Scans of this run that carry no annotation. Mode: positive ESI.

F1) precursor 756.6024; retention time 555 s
756.6071,100.00;696.5872,30.27;337.2416,17.68;397.2925,2.14;416.3057,1.25

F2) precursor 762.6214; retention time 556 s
680.6207,100.00;465.3935,96.88;491.4085,62.43;573.4883,46.70;463.3766,44.33;601.5158,42.74;547.4679,36.00;545.4569,34.96;519.4395,32.15;517.4232,21.68
575.5004,19.51;745.6354,16.82;489.3928,12.96;579.5242,9.01;467.4146,8.08;493.4236,7.78;702.5975,6.44;521.4512,5.89;263.2353,3.59;578.5287,3.22

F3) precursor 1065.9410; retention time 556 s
391.2847,100.00;640.6340,74.01;675.6609,44.52;1065.9464,34.05;1048.8489,10.67;1048.8771,10.54;149.0221,10.48;184.0750,10.16;310.3318,7.74;1047.9547,7.11
279.1528,6.42;1000.8171,5.21;167.0367,4.26;658.6363,4.23;639.3144,4.16;988.0678,3.45;895.7445,3.29

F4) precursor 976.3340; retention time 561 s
976.3417,100.00;911.4979,17.84;88.1137,16.64;941.5201,7.53;913.3726,6.87;894.6978,6.25;913.4536,5.77;891.6888,5.43;894.7305,4.89;743.4614,4.46
918.7465,3.31;88.1254,2.65;959.8093,2.54;940.5579,2.51;870.4134,2.41;872.5612,1.61;102.1295,1.10;916.5468,0.83;891.6677,0.81;812.6304,0.78

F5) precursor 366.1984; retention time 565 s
279.0926,100.00;88.1134,69.34;366.1967,27.39;201.0439,10.92;283.1919,4.19;324.2073,3.81;265.1752,3.24

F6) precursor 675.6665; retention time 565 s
640.6283,100.00;360.3500,13.95;675.6639,13.59;658.6389,3.04

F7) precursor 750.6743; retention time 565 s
750.6694,100.00;88.1133,16.49;549.4869,12.51;477.3934,5.33;479.4084,3.00;451.3823,2.84;493.4242,2.20;453.3936,2.17;563.5110,2.04;575.5043,1.98
505.4264,1.93;521.4525,1.89;535.4705,1.35;507.4410,1.27;577.5202,1.24;491.4140,1.17;732.7256,0.88;715.5917,0.87;533.4590,0.74;733.6246,0.72
463.3720,0.67;494.4932,0.66

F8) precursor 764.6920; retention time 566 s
579.5344,100.00;102.1288,99.91;493.4226,27.43;550.4919,22.97;491.4028,19.11;617.1730,17.31;577.5104,15.46;467.4062,14.91;521.4581,13.57;547.4759,13.57
605.5460,13.01;495.4370,12.80;88.1138,11.27;464.3917,10.76;523.4642,10.53;575.5038,10.40;578.5345,9.61;465.3902,9.56;496.4499,8.90;466.4031,8.84
497.4470,8.37;497.4608,8.20

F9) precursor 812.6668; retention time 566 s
812.6632,100.00;795.6278,18.59;197.0816,12.92;575.5046,12.09;573.4860,4.07;184.0734,2.84;777.6268,1.99;539.4031,1.70;589.5202,1.68;627.5287,1.62
237.1122,1.52;517.4190,1.38;203.1437,1.13;713.5600,1.08;263.1288,0.97;547.4743,0.94;163.1510,0.88;515.4053,0.88;743.5025,0.88;399.2532,0.87
341.3094,0.84;203.1799,0.82

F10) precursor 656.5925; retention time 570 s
369.3522,100.00;656.5910,54.05;439.3780,27.32;309.0475,19.56;591.3719,16.71;639.5786,12.94;639.4335,10.14;467.4059,9.41;579.3406,7.78;271.2264,5.57
495.4454,5.45;621.4210,5.18;621.4397,3.82;281.0132,3.65;383.3065,3.64;383.3204,3.13;579.3623,3.13;147.1186,3.00

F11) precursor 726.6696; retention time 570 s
726.6609,100.00;481.4277,21.11;509.4566,16.09;453.3881,12.34;467.4098,10.82;495.4435,6.70;523.4730,5.23;537.4827,4.93;88.1128,4.04;439.3734,1.91
537.5055,1.73;691.6388,1.71;183.1785,0.93;708.6890,0.73;123.1199,0.68;467.4470,0.67

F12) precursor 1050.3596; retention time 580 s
1050.3622,100.00;184.0724,42.80;88.1128,33.40;822.6462,31.15;937.5634,11.08;990.6271,7.59;907.6335,7.27;822.6737,6.76;185.0757,6.57;769.6190,4.46
124.9985,1.80

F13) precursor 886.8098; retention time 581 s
575.5028,100.00;869.7234,25.71;88.1133,5.16;601.5172,3.70;613.4819,3.51;573.4875,3.30;603.5352,3.21

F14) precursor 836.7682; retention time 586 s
836.7622,100.00;88.1134,31.05;577.5179,20.04;549.4870,13.09;575.5009,1.69;523.4698,1.55;551.5073,1.49;819.7061,1.26;605.5465,1.21;563.4676,1.15
521.4538,1.12;532.7490,0.97

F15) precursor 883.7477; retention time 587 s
883.7449,100.00;798.6599,16.85;59.0640,4.64;873.6921,2.59;866.7179,0.78;563.4979,0.73;866.6763,0.61;797.6547,0.58;603.5159,0.51

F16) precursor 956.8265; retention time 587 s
956.8124,100.00;874.6946,64.01;798.6674,5.47;898.6987,5.03;88.1128,4.55;871.6691,3.62;797.6381,3.03;871.7231,2.03

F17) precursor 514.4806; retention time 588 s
514.4865,100.00;88.1134,78.86;413.2651,35.08;102.1285,10.38;479.3148,5.40;124.0769,3.66

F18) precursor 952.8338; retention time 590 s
952.8259,100.00;102.1278,18.24;935.7132,2.88;845.5412,2.75;621.2839,1.30;875.5898,1.27;100.1122,0.86;923.7274,0.86;867.6981,0.75;923.6967,0.65
818.7228,0.64;88.1127,0.61

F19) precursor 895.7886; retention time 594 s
574.4892,100.00;878.7285,99.06;598.4899,64.39;600.5045,57.63;573.4868,52.20;624.5060,37.44;597.4855,33.16;599.5012,28.77;602.5214,27.95;596.4746,26.63
623.5009,17.00;576.5043,15.35;601.5159,13.78;595.4691,13.12;860.7157,11.99;337.2732,9.94;575.4998,9.07;287.2365,8.02;548.4733,7.59;311.2579,7.13
650.5191,6.92;338.2775,5.75

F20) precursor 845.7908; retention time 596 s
548.4729,100.00;828.7127,99.19;600.5051,89.79;574.4888,85.50;547.4703,77.35;550.4904,65.59;573.4865,55.26;572.4747,54.26;599.5021,52.30;546.4592,50.44
549.4864,44.43;545.4560,30.85;571.4715,28.67;602.5207,25.06;810.7053,21.33;576.5061,20.91;261.2214,9.52;601.5195,9.33;575.5030,9.26;843.0406,6.85
263.2370,6.64;262.2255,4.64

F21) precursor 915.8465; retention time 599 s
604.5377,100.00;603.5350,49.19;88.1135,33.19;898.7570,30.14;616.5023,6.04;602.5234,4.69;89.1171,3.62

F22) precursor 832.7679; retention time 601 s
535.4721,100.00;573.4877,74.37;561.4882,69.72;559.4724,39.66;547.4716,35.40;587.5031,31.19;575.5030,30.36;533.4574,26.75;815.7104,22.52;537.4875,18.97
601.5172,11.95;589.5175,10.67;545.4567,9.90;549.4869,9.13;563.5040,8.15;797.6996,5.48;263.2371,3.72

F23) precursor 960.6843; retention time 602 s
960.6834,100.00;875.7071,85.99;902.7263,22.84;925.7777,3.64;878.7244,2.71

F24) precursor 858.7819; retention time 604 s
561.4862,100.00;599.5020,82.80;841.7267,55.71;563.5027,41.10;559.4715,34.71;573.4872,34.12;587.5029,29.03;585.4871,22.75;601.5178,16.33;575.5034,11.56
823.7169,8.25;261.2214,5.18;263.2374,4.76;571.4722,4.67;589.5178,4.25

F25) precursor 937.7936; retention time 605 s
937.7926,100.00;852.7137,11.24;59.0627,5.21;920.7619,0.70;877.7094,0.56

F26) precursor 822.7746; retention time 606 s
549.4780,100.00;548.4745,84.94;577.5093,79.37;523.4645,68.57;524.4745,61.85;576.5059,61.00;525.4777,59.95;522.4592,53.73;551.4932,49.80;550.4904,44.70
547.4717,27.88;579.5242,26.33;578.5221,20.28;521.4557,19.43;575.5026,16.53;805.7188,10.56;605.5404,10.30;604.5370,6.62;820.1106,4.05

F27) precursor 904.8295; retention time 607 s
904.8254,100.00;102.1289,35.77;74.0981,1.21

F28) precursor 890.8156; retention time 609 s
890.8060,100.00;579.5355,29.54;88.1137,13.01;577.5176,9.77;873.7512,7.01;603.5333,2.15;617.5135,1.90;586.5983,1.05;591.4814,0.98;589.4855,0.95

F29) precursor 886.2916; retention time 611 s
886.2936,100.00;581.8326,59.41;564.5074,57.47;877.7267,31.91;563.5051,28.14;565.5107,22.75;613.8885,21.92;867.8267,20.95;868.7442,13.57;612.5077,13.53
869.7319,13.22;589.5202,11.80;576.5052,11.59;586.4894,9.48;587.4967,9.43;598.4915,7.04;627.5295,6.17;604.5287,5.93;600.5006,5.91;613.4965,5.91
591.5253,5.39;614.8852,5.13

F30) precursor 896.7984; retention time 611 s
577.5172,100.00;575.5019,73.26;623.5015,66.01;549.4868,57.74;879.7408,54.64;551.5015,37.09;597.4849,36.07;599.5008,28.82;313.2715,16.42;625.5177,15.88
601.5187,11.09;339.2882,8.37;285.2209,8.30;287.2366,5.87;267.2113,4.97;861.7288,4.69;573.4867,4.58;269.2261,4.48;311.2499,4.15;878.8324,3.75
201.1636,3.68;893.8979,3.58

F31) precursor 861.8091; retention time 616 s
564.5046,100.00;602.5210,80.04;562.4896,79.08;588.5058,69.88;563.5018,65.04;576.5056,64.30;561.4869,47.38;601.5182,38.25;587.5025,35.50;844.7456,34.89
575.5025,34.16;590.5206,27.62;574.4904,18.31;604.5367,12.95;589.5184,12.62;573.4877,9.09;578.5211,8.58;826.7357,6.71;603.5336,5.15;566.5206,4.91
263.2368,4.72;859.0164,4.31

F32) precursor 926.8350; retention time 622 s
604.5366,100.00;605.5397,97.36;909.7775,70.80;627.5240,57.99;626.5189,48.81;603.5315,38.11;625.5128,21.87;653.5365,18.41;578.5200,13.83;579.5220,12.58
652.5349,12.20;629.5396,9.94;340.2926,9.08;339.2874,8.22;628.5365,7.77;287.2364,7.44;624.5076,7.12;288.2390,7.09;602.5209,6.24;891.7750,5.56
203.1781,5.51;269.2257,5.34

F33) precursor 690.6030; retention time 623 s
370.3548,100.00;371.3582,63.48;690.6106,57.62;369.3506,47.29;162.1369,3.17;673.5728,3.10

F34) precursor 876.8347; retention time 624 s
603.5226,100.00;577.5083,96.23;602.5197,90.90;576.5042,87.95;578.5189,85.23;579.5223,85.23;859.7637,45.16;575.5010,42.99;601.5171,37.31;604.5377,18.19
605.5391,16.82;841.7538,7.71;873.9898,5.51;263.2370,5.12;264.2408,4.40;265.2505,3.92;574.4896,3.29;314.2772,3.11

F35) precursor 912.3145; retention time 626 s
912.3134,100.00;591.5325,78.71;894.8597,28.06;895.7695,20.89;613.5153,19.97;625.5156,19.33;608.8591,18.33;609.8643,18.07;607.8514,15.37;610.8719,13.91
611.8765,8.04;589.5165,7.58;612.8835,6.63;287.2356,6.31;603.5330,5.49;339.2899,4.65;905.7538,4.57;614.6176,4.38;269.2261,4.14;565.5144,3.91
639.5294,3.72;627.5385,3.57

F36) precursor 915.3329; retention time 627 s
915.3318,100.00;611.8785,31.49;610.8712,30.91;612.8828,19.29;613.8857,7.78;609.8636,2.70;592.5369,1.15;896.8720,1.09;593.5411,1.05

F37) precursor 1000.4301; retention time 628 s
1000.4323,100.00;102.1281,15.28;88.1133,14.79;919.5769,14.48;895.8431,12.65;965.6773,11.43;655.5677,10.70;918.7897,9.34;935.6116,9.13;653.5308,8.90
699.5322,8.68;895.8655,8.33;983.7937,8.11;906.7678,8.08;627.5381,7.97;913.8832,7.81;983.6609,7.80;116.1424,7.55;894.7800,7.43;945.6758,6.12
118.0842,5.94;947.6866,5.51

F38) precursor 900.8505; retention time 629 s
577.5168,100.00;601.5165,91.70;603.5322,74.88;627.5333,66.47;883.7722,56.45;605.5486,46.69;599.5026,41.24;551.5031,18.16;339.2898,16.94;289.2534,13.81
865.7625,12.59;313.2746,9.87;271.2428,8.40;575.5020,7.78;882.8608,7.35;261.2222,5.23;579.5313,5.14;897.9210,4.63;265.2532,4.16;341.3055,4.13
263.2376,3.87;205.1958,3.58

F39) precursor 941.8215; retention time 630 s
941.8253,100.00;856.7397,22.72;924.8026,3.33;881.7449,3.21;932.7729,2.45;59.0639,1.85;620.5652,1.78;644.5719,1.48;619.5612,1.29;642.5449,1.24
618.5636,1.00;883.7488,0.98;615.5372,0.95;626.5256,0.95;855.7396,0.89;603.5243,0.85;654.5571,0.72;577.5272,0.71

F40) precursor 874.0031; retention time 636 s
576.5067,100.00;600.4995,90.77;575.5038,75.50;856.7423,53.36;599.4959,38.47;591.5388,33.98;601.5220,28.86;369.3494,27.06;602.5182,19.86;603.5153,14.45
574.4902,13.98;856.7845,12.92;602.4989,12.63;578.5314,10.62;574.5883,9.69;574.4645,8.82;578.4953,7.07;573.4611,7.05;577.5255,6.82;856.7054,6.46
591.5058,5.37;577.4987,5.30

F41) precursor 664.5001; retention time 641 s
369.3510,100.00;629.5322,9.39;608.3840,3.84;647.5507,3.17

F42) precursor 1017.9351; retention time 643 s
1017.9351,100.00;369.3520,39.36;959.8063,2.41;957.7261,1.72;737.6913,1.71;649.5913,1.51;883.7708,1.39;647.5783,1.30;957.7614,1.28;102.1298,1.24

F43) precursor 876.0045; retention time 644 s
576.5054,100.00;602.5209,91.39;578.5206,76.43;575.5026,49.81;577.5166,46.86;601.5190,41.11;858.7608,17.57;604.5385,16.15;603.5336,13.67;858.8596,9.29

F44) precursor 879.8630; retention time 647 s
606.5500,100.00;578.5188,92.92;580.5335,91.85;605.5464,70.51;579.5305,69.82;577.5154,68.51;862.7917,8.53;877.0098,4.97;608.5651,4.54;552.5046,3.49
265.2524,3.33

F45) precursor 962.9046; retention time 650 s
962.9031,100.00;88.1137,14.69;927.7919,2.81;102.1291,2.67;945.8002,1.14;579.5234,0.86;617.5960,0.79;114.0913,0.69;945.7699,0.65

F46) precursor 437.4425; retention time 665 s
88.1134,100.00;437.4462,74.71;350.3379,9.19;420.3188,7.90;102.1294,6.13;350.2165,5.58;392.2878,4.10

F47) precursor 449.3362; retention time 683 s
449.3425,100.00;59.0637,41.46;102.1290,6.31;88.1138,2.19

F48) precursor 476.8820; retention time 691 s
398.8392,100.00;440.8903,93.18;394.2158,63.27;460.2886,58.59;416.9063,58.09;398.9940,54.55;416.9533,51.12;433.0443,47.36;460.2650,46.39;128.9571,45.22
416.8675,44.15;432.9794,40.27;416.9316,39.50;269.0297,37.33;416.9763,37.18;311.1481,36.14;389.0130,35.91;102.1246,27.60;338.8469,25.14;398.9492,25.00
458.8206,24.38;298.8910,23.61

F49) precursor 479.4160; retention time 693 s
88.1135,100.00;89.1165,22.68

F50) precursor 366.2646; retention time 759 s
279.0933,100.00;88.1135,72.51;366.2647,22.95;201.0468,9.44;331.2509,4.11

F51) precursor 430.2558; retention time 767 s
88.1133,100.00;102.1283,86.30;384.3349,7.93;413.3571,4.57;165.0921,4.33;333.2986,4.10;311.2891,3.97;372.1586,3.47;325.8804,3.24;344.9858,3.13

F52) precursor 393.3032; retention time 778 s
149.0227,100.00;150.0260,91.94;151.0281,53.42;168.0368,12.05;167.0337,11.32;281.1651,10.13;169.0385,9.91;280.1632,7.73;71.0872,4.50;57.0727,3.23
113.1326,3.13

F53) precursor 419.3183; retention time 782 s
419.3145,100.00;149.0231,73.38;275.1624,11.77;88.1129,9.99;71.0873,9.13;127.1497,8.42;293.1740,7.99;85.1026,5.77;167.0335,5.55;336.1766,4.79
57.0724,4.16;402.3411,3.37;298.9438,2.26

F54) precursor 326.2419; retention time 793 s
326.2460,100.00;88.1133,87.11;309.2261,12.24;265.9886,9.68;239.1461,6.35;102.1286,5.36;265.9537,4.84;89.1154,4.42;225.1657,3.51;223.9770,3.16
181.0139,3.00;225.1178,2.83

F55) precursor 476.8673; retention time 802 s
398.8469,100.00;476.8701,75.39;269.0327,73.63;128.9528,68.64;416.8412,67.00;416.9240,56.40;440.8805,54.38;414.8171,49.24;263.0164,44.79;460.2862,44.45
88.1138,38.90;432.9662,35.93;416.8649,35.27;398.8261,27.59;86.0988,27.24;356.9368,26.10;347.9896,25.77;262.9363,22.40;433.0456,21.56;398.9826,20.69
372.8566,20.00;306.9397,18.15

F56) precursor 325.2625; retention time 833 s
88.1133,100.00;325.2634,70.61;238.1546,16.19;264.9879,15.38;242.1856,11.58;223.1073,7.54;208.1709,6.16;283.1688,5.66;84.0828,5.22;224.1068,4.26
102.1280,4.19;196.1433,3.99;224.1736,3.88;222.9733,3.87;308.2589,3.86;127.0871,3.50

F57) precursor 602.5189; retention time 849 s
602.5175,100.00;88.1135,45.97;525.2136,3.09;384.3188,1.67

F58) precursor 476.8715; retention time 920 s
398.8488,100.00;460.2866,88.91;263.0199,72.80;416.8506,66.97;269.0344,50.99;128.9526,47.06;347.9908,45.11;356.9339,39.16;88.1134,37.28;459.2969,29.61
416.9799,28.22;417.0404,28.22;86.0985,22.43;432.9894,21.56;417.0101,21.16;416.8719,21.15;416.9064,21.15;372.9272,20.01;345.1019,19.25;102.1322,13.96
348.0051,12.89;310.1587,12.16

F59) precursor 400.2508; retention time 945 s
88.1132,100.00;400.2486,50.00;383.2805,8.16;271.1541,5.48;102.1280,3.14

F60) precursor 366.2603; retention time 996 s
279.0930,100.00;88.1130,71.73;366.2612,24.46;201.0458,9.02;331.2521,3.97

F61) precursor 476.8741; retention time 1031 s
432.9596,100.00;460.2830,73.66;269.0328,63.80;263.0184,46.39;356.9369,43.24;394.2292,38.63;348.0033,38.42;345.0884,38.27;416.9233,32.71;398.8349,29.72
458.8698,29.42;128.9552,28.59;88.1114,18.27;372.9341,17.68;102.1266,17.35;338.8282,16.85;416.9727,14.03;416.8949,14.02;394.2012,13.63;313.0151,12.15
416.8358,9.35;416.9511,9.35

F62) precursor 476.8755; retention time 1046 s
347.9873,100.00;416.9135,94.89;263.0192,75.37;398.8401,74.95;394.2005,70.96;432.9731,66.91;345.0961,66.40;460.2931,53.67;460.2777,49.86;394.2353,49.67
356.9067,47.26;458.8054,45.93;416.9596,36.50;416.8616,36.48;86.0991,34.83;88.1135,30.20;440.8873,30.02;128.9495,28.42;356.9247,27.02;296.9080,24.63
269.0299,23.45;59.0636,21.98

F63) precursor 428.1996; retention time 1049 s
102.1284,100.00;88.1134,77.64;428.1999,76.27;271.1539,6.68;367.9448,6.38;367.8884,5.29;185.1172,4.64;238.9745,4.14;338.8591,3.88

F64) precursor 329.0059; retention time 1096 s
98.9847,100.00;329.0057,96.73;174.9919,40.50;252.9971,35.99;176.9882,20.00;251.0024,18.18;270.1442,8.90;102.1293,7.35;88.1133,5.91;268.9652,5.57
312.1822,5.57;162.9278,4.95;242.1491,4.78;312.1486,4.71;80.9753,4.65;269.1934,3.98;181.0538,3.91;200.1375,3.77;206.9184,3.49;180.9827,3.26

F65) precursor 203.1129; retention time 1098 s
82.9993,100.00;143.0549,87.45;101.0092,76.95;203.1134,33.57;143.0192,26.37;173.1057,13.59;102.0919,8.67;161.0934,6.63;128.9551,6.19;101.9514,6.09
161.9660,6.05;111.0050,4.64;102.1285,4.22;123.0809,3.86;186.1270,3.80;102.0115,3.28;60.0453,3.06

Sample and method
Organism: Homo sapiens
Sample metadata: clinical group: scleroderma, low risk of PAH; method: reversed-phase LC-MS, positive mode, QTOF; material: plasma; treatment: peak exercise
Title: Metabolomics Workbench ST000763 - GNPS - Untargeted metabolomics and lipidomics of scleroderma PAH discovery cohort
